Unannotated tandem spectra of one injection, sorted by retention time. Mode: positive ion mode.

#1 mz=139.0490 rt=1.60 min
STRONG (above 40% of base peak)	98.9623 / 102.0140
MEDIUM (10-40%)	76.9998 / 83.0514 / 86.0051 / 93.0340 / 95.0508 / 97.9694 / 98.9856 / 100.9571 / 111.0391 / 111.0498 / 121.0294 / 121.9718
WEAK (below 10%)	57.0444 / 60.9861 / 79.0237 / 80.9472 / 80.9738 / 96.9616 / 97.9601 / 120.0285

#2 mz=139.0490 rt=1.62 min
STRONG (above 40% of base peak)	98.9605 / 102.0139
MEDIUM (10-40%)	80.9462 / 98.9845 / 100.9562 / 111.0445 / 121.0277
WEAK (below 10%)	55.0173 / 60.9879 / 67.0563 / 68.9951 / 79.0223 / 80.9745 / 86.0049 / 93.0339 / 95.0107 / 96.9600 / 97.0293 / 97.9699 / 109.0278 / 109.0762 / 116.0055

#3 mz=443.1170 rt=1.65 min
STRONG (above 40% of base peak)	139.0394 / 275.0567 / 287.0550 / 299.0545
MEDIUM (10-40%)	163.0413 / 233.0415 / 257.0441 / 263.0548 / 288.0587 / 300.0590 / 317.0647 / 425.0759 / 425.0964
WEAK (below 10%)	140.0415 / 231.0630 / 245.0459 / 262.9859 / 276.0586 / 318.0703 / 360.9843 / 361.0000 / 426.0913

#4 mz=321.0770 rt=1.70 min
STRONG (above 40% of base peak)	139.0401
MEDIUM (10-40%)	151.0404 / 155.0349 / 183.0303 / 275.0555 / 303.0490 / 305.0660
WEAK (below 10%)	125.0230 / 127.0397 / 140.0445 / 149.0241 / 153.0192 / 179.0327 / 229.0495 / 247.0590 / 257.0480 / 259.0576 / 269.0427 / 287.0549 / 306.0718

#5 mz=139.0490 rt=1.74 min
STRONG (above 40% of base peak)	98.9615 / 102.0136
MEDIUM (10-40%)	60.9861 / 97.9711 / 98.9863 / 100.9572 / 111.0440
WEAK (below 10%)	56.9630 / 65.0417 / 67.9913 / 76.9973 / 80.9469 / 80.9738 / 83.0496 / 86.0022 / 93.0336 / 96.9619 / 97.0279 / 97.9946 / 112.0483 / 120.0198 / 121.9742

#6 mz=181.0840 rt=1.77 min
STRONG (above 40% of base peak)	97.9693 / 124.0512
MEDIUM (10-40%)	113.9648 / 141.9599
WEAK (below 10%)	95.9734 / 98.9610 / 98.9714 / 99.9694 / 100.9343 / 100.9579 / 125.0539 / 137.0836 / 138.0672 / 139.0018 / 139.9642 / 142.9602 / 163.0352 / 163.0627 / 165.0231

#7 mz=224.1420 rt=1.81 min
STRONG (above 40% of base peak)	165.0549
MEDIUM (10-40%)	93.0704 / 97.9692 / 121.0660 / 166.0555
WEAK (below 10%)	79.0547 / 91.0519 / 94.0717 / 99.9693 / 101.9488 / 141.9588

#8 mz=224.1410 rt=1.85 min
STRONG (above 40% of base peak)	165.0555
MEDIUM (10-40%)	93.0698 / 97.9703 / 121.0661 / 141.9594 / 166.0600
WEAK (below 10%)	58.0657 / 79.0545 / 101.9491 / 119.0497 / 122.0686 / 141.9349

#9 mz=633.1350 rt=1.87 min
STRONG (above 40% of base peak)	313.0561
MEDIUM (10-40%)	295.0451 / 314.0590
WEAK (below 10%)	153.0190 / 267.0490 / 277.0350 / 315.0589 / 463.0872

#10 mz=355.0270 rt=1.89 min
STRONG (above 40% of base peak)	139.0400 / 317.9824
MEDIUM (10-40%)	145.0455 / 163.0392 / 181.0431 / 234.9675 / 277.0659 / 289.0706 / 313.0948 / 314.9964 / 316.9698 / 337.0013
WEAK (below 10%)	164.0405 / 197.9583 / 244.9987 / 261.0750 / 271.0599 / 276.9716 / 288.9798 / 309.0077 / 327.0841 / 342.9861

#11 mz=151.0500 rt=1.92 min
STRONG (above 40% of base peak)	113.9645 / 123.0447 / 133.0294
MEDIUM (10-40%)	72.9374 / 135.0436
WEAK (below 10%)	67.0546 / 70.9420 / 77.0390 / 79.0527 / 95.0490 / 97.0670 / 105.0352 / 107.0516 / 124.0460 / 125.0611 / 134.0334

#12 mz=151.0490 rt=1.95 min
STRONG (above 40% of base peak)	72.9374 / 113.9643 / 123.0443
MEDIUM (10-40%)	133.0296
WEAK (below 10%)	70.9414 / 70.9583 / 77.0395 / 95.0507 / 111.9669 / 111.9828 / 135.0438

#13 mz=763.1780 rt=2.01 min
STRONG (above 40% of base peak)	287.0551 / 305.0659
MEDIUM (10-40%)	127.0391 / 139.0395 / 151.0395 / 155.0344 / 179.0347 / 263.0554 / 275.0552 / 277.0711 / 288.0582 / 289.0700 / 306.0688 / 317.0658 / 425.0869 / 443.0970
WEAK (below 10%)	299.0554 / 307.0752 / 407.0780 / 426.0886 / 444.1003 / 595.1085

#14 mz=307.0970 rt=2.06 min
STRONG (above 40% of base peak)	139.0398
MEDIUM (10-40%)	140.0431 / 163.0394 / 181.0500
WEAK (below 10%)	123.0449 / 151.0394 / 169.0511 / 223.0623 / 289.0703

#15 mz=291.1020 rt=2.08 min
STRONG (above 40% of base peak)	123.0448 / 139.0399
MEDIUM (10-40%)	147.0448 / 165.0555 / 207.0656
WEAK (below 10%)	124.0480 / 139.0739 / 140.0429 / 151.0398

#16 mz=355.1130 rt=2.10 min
STRONG (above 40% of base peak)	163.0395
MEDIUM (10-40%)	112.0762 / 139.0390 / 164.0416 / 314.9958
WEAK (below 10%)	89.0420 / 117.0330 / 135.0420 / 137.0580 / 139.0499 / 145.0284 / 168.0112 / 176.9663 / 210.8716 / 212.0004 / 247.0538 / 282.9631 / 291.0876 / 293.0968 / 311.1290 / 317.0377 / 321.8282

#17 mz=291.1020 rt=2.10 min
STRONG (above 40% of base peak)	123.0449 / 139.0400
MEDIUM (10-40%)	147.0450 / 165.0553 / 207.0658
WEAK (below 10%)	124.0487 / 140.0432 / 150.1108 / 151.0394 / 169.0499 / 273.0761

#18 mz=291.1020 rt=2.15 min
STRONG (above 40% of base peak)	123.0442 / 139.0397
MEDIUM (10-40%)	147.0444 / 165.0537 / 207.0645
WEAK (below 10%)	113.9664 / 140.0423 / 156.0268 / 163.0360 / 195.0890 / 214.0587 / 249.0107 / 251.0238 / 273.0334 / 273.0752 / 275.0235

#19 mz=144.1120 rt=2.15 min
STRONG (above 40% of base peak)	102.0135 / 112.0759
MEDIUM (10-40%)	71.0495 / 84.0443 / 84.0819 / 91.0566 / 103.9552 / 113.0800 / 119.0514
WEAK (below 10%)	60.9855 / 62.0149 / 70.0129 / 85.0473 / 96.9609 / 103.0527 / 104.0096 / 105.9557 / 119.0687 / 127.0567

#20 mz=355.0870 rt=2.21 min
STRONG (above 40% of base peak)	163.0391 / 194.0825 / 195.0840
MEDIUM (10-40%)	103.0727 / 123.0438 / 135.0445 / 139.0400 / 152.0440 / 153.0186 / 162.9720 / 196.0879 / 198.9225 / 206.9782 / 216.0578 / 223.0127 / 232.0104 / 241.0222 / 246.9957 / 251.8952 / 268.0231 / 271.0641 / 276.0174

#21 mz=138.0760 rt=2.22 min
STRONG (above 40% of base peak)	110.0721
MEDIUM (10-40%)	69.0451 / 83.0609 / 98.9611 / 109.0411 / 111.0553 / 123.0428
WEAK (below 10%)	56.0498 / 97.0409 / 98.9845 / 100.9582 / 111.0778 / 122.0261 / 124.0458

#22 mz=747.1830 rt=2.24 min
STRONG (above 40% of base peak)	139.0393 / 287.0548 / 289.0712 / 305.0661 / 443.0977
MEDIUM (10-40%)	123.0455 / 127.0395 / 151.0395 / 155.0349 / 179.0350 / 247.0601 / 275.0559 / 277.0710 / 288.0594 / 290.0754 / 299.0553 / 301.0707 / 306.0692 / 317.0651 / 409.0917 / 425.0865 / 427.1018

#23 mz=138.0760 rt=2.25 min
STRONG (above 40% of base peak)	110.0721
MEDIUM (10-40%)	69.0462 / 83.0607 / 98.9611 / 98.9836 / 111.0551 / 123.0435
WEAK (below 10%)	96.9588 / 97.0417 / 100.9544 / 111.0753

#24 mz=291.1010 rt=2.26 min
STRONG (above 40% of base peak)	123.0450 / 139.0394
MEDIUM (10-40%)	91.0540 / 140.0426 / 147.0443 / 159.0011 / 165.0545 / 186.0743 / 207.0612 / 211.9858 / 249.0089
WEAK (below 10%)	85.0296 / 124.0517 / 181.0506 / 195.0768 / 206.1891 / 212.9399 / 217.0457 / 247.0591 / 250.8808 / 251.0360 / 261.9821

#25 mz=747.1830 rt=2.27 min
STRONG (above 40% of base peak)	275.0558 / 287.0554 / 305.0664 / 317.0660 / 425.0871 / 443.0972
MEDIUM (10-40%)	123.0449 / 127.0401 / 139.0401 / 151.0403 / 179.0346 / 263.0547 / 273.0758 / 277.0708 / 288.0584 / 289.0706 / 299.0551 / 306.0698 / 409.0934 / 426.0892 / 444.0999 / 579.1142

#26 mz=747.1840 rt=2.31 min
STRONG (above 40% of base peak)	139.0392 / 275.0551 / 287.0554 / 305.0648 / 425.0893 / 443.0951
MEDIUM (10-40%)	123.0440 / 127.0389 / 151.0404 / 153.0185 / 155.0321 / 179.0348 / 263.0548 / 288.0559 / 289.0703 / 299.0555 / 306.0674 / 317.0650 / 409.0911 / 426.0869 / 427.0983 / 579.1152

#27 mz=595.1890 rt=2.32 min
STRONG (above 40% of base peak)	457.1135
MEDIUM (10-40%)	325.0705 / 337.0701 / 355.0828 / 379.0809 / 409.0918 / 421.0904 / 427.1024 / 433.1107 / 439.1024 / 458.1177 / 475.1228 / 481.1143 / 499.1228 / 511.1237 / 523.1237 / 529.1335 / 541.1357 / 542.1352 / 559.1434 / 577.1545 / 578.1620

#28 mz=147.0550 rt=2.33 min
STRONG (above 40% of base peak)	91.0549 / 119.0499
WEAK (below 10%)	92.0580 / 120.0530

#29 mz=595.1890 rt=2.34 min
STRONG (above 40% of base peak)	147.0446 / 361.9728 / 385.9758 / 427.0994 / 433.1109 / 457.1124 / 559.1417
MEDIUM (10-40%)	139.0412 / 341.9840 / 342.9875 / 367.9630 / 368.9645 / 379.0848 / 409.0912 / 415.1028 / 458.1178 / 481.1129 / 499.1236 / 512.0024 / 513.0079 / 524.1351 / 541.1353

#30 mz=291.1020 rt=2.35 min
STRONG (above 40% of base peak)	123.0450 / 139.0400
MEDIUM (10-40%)	147.0451 / 165.0554 / 207.0659
WEAK (below 10%)	124.0488 / 139.0739 / 140.0432 / 151.0394

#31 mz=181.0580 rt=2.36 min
STRONG (above 40% of base peak)	97.9694 / 141.9591
MEDIUM (10-40%)	113.9648 / 139.0382
WEAK (below 10%)	56.9397 / 95.9741 / 98.9621 / 98.9722 / 100.9333 / 100.9615 / 123.0447 / 139.9630 / 153.0545 / 163.0374 / 165.0214

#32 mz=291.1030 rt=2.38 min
STRONG (above 40% of base peak)	123.0450 / 139.0400
MEDIUM (10-40%)	147.0450 / 165.0555 / 207.0659
WEAK (below 10%)	124.0482 / 139.0749 / 140.0431

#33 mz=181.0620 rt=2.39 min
STRONG (above 40% of base peak)	97.9695 / 141.9590
MEDIUM (10-40%)	100.9329 / 139.0403 / 163.0381
WEAK (below 10%)	56.9420 / 93.0338 / 98.9622 / 98.9777 / 107.0517 / 111.0433 / 113.9651 / 135.0426 / 135.0526 / 138.0686 / 139.9637 / 151.0404 / 153.0541 / 164.0465 / 165.0138

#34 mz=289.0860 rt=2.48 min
STRONG (above 40% of base peak)	139.0399
MEDIUM (10-40%)	123.0451 / 163.0390
WEAK (below 10%)	140.0428 / 147.0457 / 151.0394 / 165.0551 / 179.0701 / 205.0492 / 206.9756 / 207.0655 / 208.9755 / 271.0615

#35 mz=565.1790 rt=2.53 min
STRONG (above 40% of base peak)	409.0930 / 427.1027 / 511.1237 / 529.1347
MEDIUM (10-40%)	325.0707 / 379.0817 / 391.0809 / 410.0955 / 428.1056 / 433.0945 / 445.1086 / 457.1108 / 475.1141 / 481.1131 / 493.1129 / 499.1236 / 500.1265 / 512.1280 / 530.1381 / 547.1449 / 548.1487
WEAK (below 10%)	482.1173

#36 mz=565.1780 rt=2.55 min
STRONG (above 40% of base peak)	409.0920 / 427.1028 / 511.1247 / 529.1340
MEDIUM (10-40%)	325.0687 / 379.0814 / 391.0816 / 397.0915 / 410.0951 / 428.1058 / 445.1084 / 457.1086 / 469.1127 / 481.1133 / 482.1176 / 493.1127 / 499.1248 / 500.1270 / 512.1271 / 530.1360 / 547.1445
WEAK (below 10%)	548.1488

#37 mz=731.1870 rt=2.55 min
STRONG (above 40% of base peak)	289.0721 / 301.0703 / 409.0887
MEDIUM (10-40%)	123.0449 / 127.0397 / 139.0408 / 151.0381 / 153.0181 / 163.0401 / 247.0607 / 259.0609 / 271.0598 / 273.0760 / 275.0533 / 287.0547 / 290.0735 / 410.0918 / 427.1043 / 443.0983 / 579.1201
WEAK (below 10%)	299.0569 / 561.1296

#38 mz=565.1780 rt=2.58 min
STRONG (above 40% of base peak)	379.0815 / 397.0919 / 409.0920 / 427.1018 / 445.1110 / 451.1022 / 457.1098 / 469.1123 / 481.1137 / 493.1146 / 499.1250 / 511.1239 / 529.1355 / 547.1451
MEDIUM (10-40%)	391.0803 / 415.1019 / 439.1004 / 458.1159 / 470.1157 / 512.1224 / 530.1347 / 548.1507

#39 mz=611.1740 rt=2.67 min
STRONG (above 40% of base peak)	303.0513
MEDIUM (10-40%)	139.0411 / 304.0541 / 319.0445 / 433.1083
WEAK (below 10%)	85.0275 / 147.0671 / 153.0198 / 166.0203 / 289.0612 / 313.0670 / 313.0782 / 320.0450 / 425.0871 / 441.0826 / 443.1014 / 481.0923 / 513.0699 / 552.4383 / 575.1083 / 592.1141 / 595.1588

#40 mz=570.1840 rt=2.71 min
STRONG (above 40% of base peak)	250.1086 / 262.1078
MEDIUM (10-40%)	205.0504 / 251.1118 / 400.1396
WEAK (below 10%)	238.1085 / 263.1112 / 401.1433

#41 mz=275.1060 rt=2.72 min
STRONG (above 40% of base peak)	139.0398
MEDIUM (10-40%)	107.0498 / 149.0602 / 191.0705
WEAK (below 10%)	140.0431 / 145.0648 / 150.0638 / 169.0502

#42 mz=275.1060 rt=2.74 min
STRONG (above 40% of base peak)	139.0398
MEDIUM (10-40%)	107.0495 / 125.0240 / 149.0602 / 191.0699
WEAK (below 10%)	140.0425 / 145.0663 / 150.0621 / 169.0507

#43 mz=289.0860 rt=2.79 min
STRONG (above 40% of base peak)	139.0397
MEDIUM (10-40%)	151.0399 / 163.0389 / 205.0509
WEAK (below 10%)	123.0445 / 137.0218 / 140.0437 / 147.0446 / 165.0545 / 179.0325 / 179.0695 / 208.9593 / 247.0608 / 254.0466 / 271.0597 / 272.0562

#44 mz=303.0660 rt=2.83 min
STRONG (above 40% of base peak)	179.0340
MEDIUM (10-40%)	139.0391 / 153.0186 / 203.0341 / 287.0547
WEAK (below 10%)	111.0074 / 133.0277 / 147.0457 / 151.0404 / 153.0535 / 161.0226 / 177.0545 / 180.0372 / 181.0459 / 208.9779 / 214.0041

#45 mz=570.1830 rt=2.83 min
STRONG (above 40% of base peak)	262.1079 / 400.1387
MEDIUM (10-40%)	238.1080 / 250.1065 / 263.1120 / 355.0803 / 401.1414
WEAK (below 10%)	139.0393 / 217.0490 / 327.0867 / 356.0837 / 402.1430 / 418.1493 / 487.0360 / 488.0368 / 528.0589 / 529.0626

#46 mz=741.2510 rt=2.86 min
STRONG (above 40% of base peak)	433.1122
MEDIUM (10-40%)	287.0547 / 434.1158
WEAK (below 10%)	85.0285 / 129.0549 / 288.0570 / 435.1183 / 595.1628

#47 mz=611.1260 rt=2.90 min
STRONG (above 40% of base peak)	139.0396 / 153.0189 / 289.0705
MEDIUM (10-40%)	290.0742 / 291.0517 / 303.0501
WEAK (below 10%)	140.0425 / 151.0418 / 163.0441 / 179.0335 / 181.0521 / 205.0502 / 247.0580 / 292.0519 / 441.0847 / 459.0902

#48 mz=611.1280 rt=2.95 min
STRONG (above 40% of base peak)	139.0394 / 153.0202 / 289.0703 / 303.0504
MEDIUM (10-40%)	290.0721 / 291.0512
WEAK (below 10%)	85.0280 / 123.0454 / 140.0424 / 154.0228 / 179.0329 / 205.0474 / 292.0514 / 293.0652 / 304.0510 / 309.1048 / 441.0896 / 459.0952 / 523.0871

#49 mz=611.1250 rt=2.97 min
STRONG (above 40% of base peak)	139.0396 / 153.0197 / 289.0708 / 303.0492
MEDIUM (10-40%)	205.0508 / 290.0718 / 291.0503 / 304.0529
WEAK (below 10%)	123.0483 / 129.0576 / 140.0470 / 151.0401 / 154.0211 / 179.0333 / 287.0547 / 292.0558 / 317.0657 / 356.1031 / 441.0839 / 441.1159 / 453.1404 / 593.1247

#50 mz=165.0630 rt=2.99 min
STRONG (above 40% of base peak)	124.9573
MEDIUM (10-40%)	83.9312 / 84.9609 / 94.9665 / 108.9636 / 125.9604 / 126.9571
WEAK (below 10%)	67.9356 / 72.9329 / 84.9399 / 107.0510 / 108.9573 / 109.9593 / 113.9656 / 127.9641 / 142.9698 / 152.0513

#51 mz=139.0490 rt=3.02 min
STRONG (above 40% of base peak)	98.9617 / 98.9842 / 102.0133 / 111.0441
MEDIUM (10-40%)	80.9724 / 100.9570 / 121.0303
WEAK (below 10%)	56.9634 / 60.9847 / 65.0378 / 68.9989 / 82.9441 / 93.0342 / 95.0483 / 96.9614 / 97.9697 / 99.9625 / 110.0752 / 113.0374 / 115.0540 / 116.9755 / 120.0210

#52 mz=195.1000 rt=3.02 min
STRONG (above 40% of base peak)	138.0667
MEDIUM (10-40%)	107.0854 / 113.9641 / 135.1179 / 139.0701 / 179.1078
WEAK (below 10%)	72.9374 / 110.0715 / 133.1017 / 135.0443 / 161.0966 / 165.0191 / 180.1077

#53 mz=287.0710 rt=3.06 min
STRONG (above 40% of base peak)	139.0398
MEDIUM (10-40%)	163.0398 / 205.0498
WEAK (below 10%)	111.0092 / 123.0424 / 151.0393 / 153.0195 / 179.0704 / 231.0670 / 271.0618

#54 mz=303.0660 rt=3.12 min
STRONG (above 40% of base peak)	139.0405 / 165.0895 / 195.0989
MEDIUM (10-40%)	123.0422 / 151.0387 / 153.0181 / 163.0397 / 166.0936 / 208.9761 / 229.0508 / 246.0858 / 257.0461 / 264.9673 / 287.0544
WEAK (below 10%)	181.0531 / 199.0782 / 203.0297 / 221.9875 / 229.1293 / 261.0740 / 262.0427 / 289.0727

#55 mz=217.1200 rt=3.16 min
STRONG (above 40% of base peak)	111.0445 / 155.0708 / 173.0815
WEAK (below 10%)	83.0496 / 89.0602 / 101.0599 / 112.0472 / 127.0758 / 129.0555 / 156.0743 / 174.0853 / 199.0955

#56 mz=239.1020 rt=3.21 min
STRONG (above 40% of base peak)	163.0739 / 198.9952
MEDIUM (10-40%)	112.9553 / 114.0950 / 118.0730 / 128.9504 / 151.0717 / 158.9445 / 164.0727 / 177.0181 / 177.0911 / 178.9837 / 197.8983 / 197.9238 / 201.0600 / 208.0043 / 210.0695 / 213.0553 / 214.0555 / 226.0674
WEAK (below 10%)	111.9862 / 178.0925

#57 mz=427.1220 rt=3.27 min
STRONG (above 40% of base peak)	107.0500 / 139.0399
MEDIUM (10-40%)	153.0190 / 275.0917
WEAK (below 10%)	108.0527 / 140.0433 / 149.0603 / 151.0393 / 257.0816 / 276.0952

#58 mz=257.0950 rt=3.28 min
STRONG (above 40% of base peak)	107.0498
MEDIUM (10-40%)	111.0080 / 131.0495 / 136.9312 / 255.0656
WEAK (below 10%)	108.0532 / 119.0457 / 139.0349 / 147.0789 / 151.0405 / 163.0401 / 173.0630 / 176.9622 / 187.0781 / 219.1020 / 229.0809 / 239.0693

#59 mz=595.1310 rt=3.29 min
STRONG (above 40% of base peak)	139.0397 / 153.0189 / 273.0755
MEDIUM (10-40%)	123.0446 / 274.0800 / 291.0505
WEAK (below 10%)	140.0440 / 154.0225 / 165.0549 / 275.0551 / 287.0553 / 292.0519

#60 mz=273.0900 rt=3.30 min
STRONG (above 40% of base peak)	123.0452
MEDIUM (10-40%)	121.0655 / 135.0444 / 147.0435 / 153.0203 / 163.0392 / 175.9192 / 193.9285
WEAK (below 10%)	107.0467 / 122.0699 / 124.0476 / 133.1015 / 139.0396 / 146.9921 / 149.0593 / 151.0351 / 152.9032 / 154.0239 / 189.0531 / 197.1183 / 245.0463 / 255.0660

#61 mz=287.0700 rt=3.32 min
STRONG (above 40% of base peak)	139.0393
MEDIUM (10-40%)	153.0189 / 163.0389 / 205.0498
WEAK (below 10%)	111.0083 / 123.0474 / 140.0354 / 140.0462 / 147.0464 / 151.0403 / 162.0320 / 165.0574 / 179.0337 / 179.0687 / 206.9393 / 247.0564 / 271.0634

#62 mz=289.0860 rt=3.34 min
STRONG (above 40% of base peak)	139.0403
MEDIUM (10-40%)	163.0411 / 205.0499
WEAK (below 10%)	111.0080 / 123.0471 / 140.0422 / 153.0210 / 164.0453 / 165.0547 / 179.0340 / 179.0702 / 206.9338 / 206.9664 / 251.0467 / 271.0579

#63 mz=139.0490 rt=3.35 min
STRONG (above 40% of base peak)	98.9610 / 98.9839 / 102.0129
MEDIUM (10-40%)	80.9733 / 97.0264 / 100.9571 / 111.0436 / 120.0229 / 121.0306
WEAK (below 10%)	56.9647 / 60.9863 / 67.0217 / 79.0218 / 83.0633 / 86.0025 / 94.0792 / 98.0130 / 104.0614 / 110.0723 / 111.0540 / 112.0778 / 121.9732

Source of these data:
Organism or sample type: Camellia sinensis
This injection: material: green tea
Title: Interlaboratory Comparison of Untargeted Mass Spectrometry Data Uncovers Underlying Causes for Variability
